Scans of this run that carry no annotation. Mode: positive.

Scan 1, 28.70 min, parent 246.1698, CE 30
86.084[0.28]
89.904[0.28]
159.977[0.30]
202.047[0.32]
214.862[0.59]
214.874[1.00]

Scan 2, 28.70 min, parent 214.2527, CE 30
63.946[0.15]
68.907[0.13]
81.942[0.13]
188.116[0.13]
191.024[1.00]
214.253[0.98]

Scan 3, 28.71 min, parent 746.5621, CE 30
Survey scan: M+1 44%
64.938[0.54]
89.060[1.00]
101.096[0.55]
281.177[0.55]
323.846[0.58]
343.043[0.66]
522.691[0.64]
531.859[0.60]
587.204[0.64]

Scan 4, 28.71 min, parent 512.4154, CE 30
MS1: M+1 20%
89.060[1.00]
91.995[0.78]
96.014[0.78]
231.066[0.82]
357.820[0.90]
362.990[0.83]
376.106[0.86]
401.491[0.94]
426.821[0.93]
499.276[0.88]

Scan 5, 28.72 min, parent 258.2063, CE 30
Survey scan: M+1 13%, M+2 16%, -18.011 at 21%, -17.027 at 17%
59.994[0.29]
115.363[0.26]
117.798[0.25]
144.656[0.28]
172.294[0.26]
193.018[0.27]
214.637[1.00]
219.631[0.25]
223.169[0.28]

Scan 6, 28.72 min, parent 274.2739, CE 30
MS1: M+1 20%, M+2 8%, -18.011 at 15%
68.935[0.04]
75.895[0.04]
113.062[0.04]
119.903[0.05]
214.968[0.11]
214.979[0.08]
232.057[0.04]
233.077[0.08]
240.266[0.04]
274.273[1.00]

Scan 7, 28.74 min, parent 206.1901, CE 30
67.886[0.08]
81.039[0.09]
156.938[0.12]
184.922[0.08]
206.190[1.00]

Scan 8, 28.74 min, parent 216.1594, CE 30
60.063[0.38]
73.000[0.31]
181.122[1.00]
193.021[0.73]
199.096[0.59]

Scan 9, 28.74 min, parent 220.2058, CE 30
53.909[0.09]
73.877[0.10]
101.848[0.08]
183.011[0.10]
220.205[1.00]

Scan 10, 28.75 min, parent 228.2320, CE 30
98.867[0.14]
141.025[0.12]
148.071[0.13]
149.060[0.42]
163.084[0.11]
163.965[0.24]
205.040[0.21]
224.879[0.15]
228.232[1.00]

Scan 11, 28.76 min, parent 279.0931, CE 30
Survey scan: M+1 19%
63.084[0.08]
149.024[0.09]
153.889[0.10]
178.963[0.09]
181.056[0.09]
279.093[1.00]

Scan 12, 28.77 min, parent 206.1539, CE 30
70.996[0.05]
85.081[0.05]
108.921[0.04]
124.951[0.04]
136.957[0.05]
154.063[0.04]
206.154[1.00]

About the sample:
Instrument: Thermo Q Exactive HF-X Orbitrap
Method: data-dependent MS2, positive mode
Run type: pooled QC
Sample: chromatography: Reversed phase; Thermo Accucore C30 (150 x 2.1mm,2.6um); material: Hep3B Cells
Title: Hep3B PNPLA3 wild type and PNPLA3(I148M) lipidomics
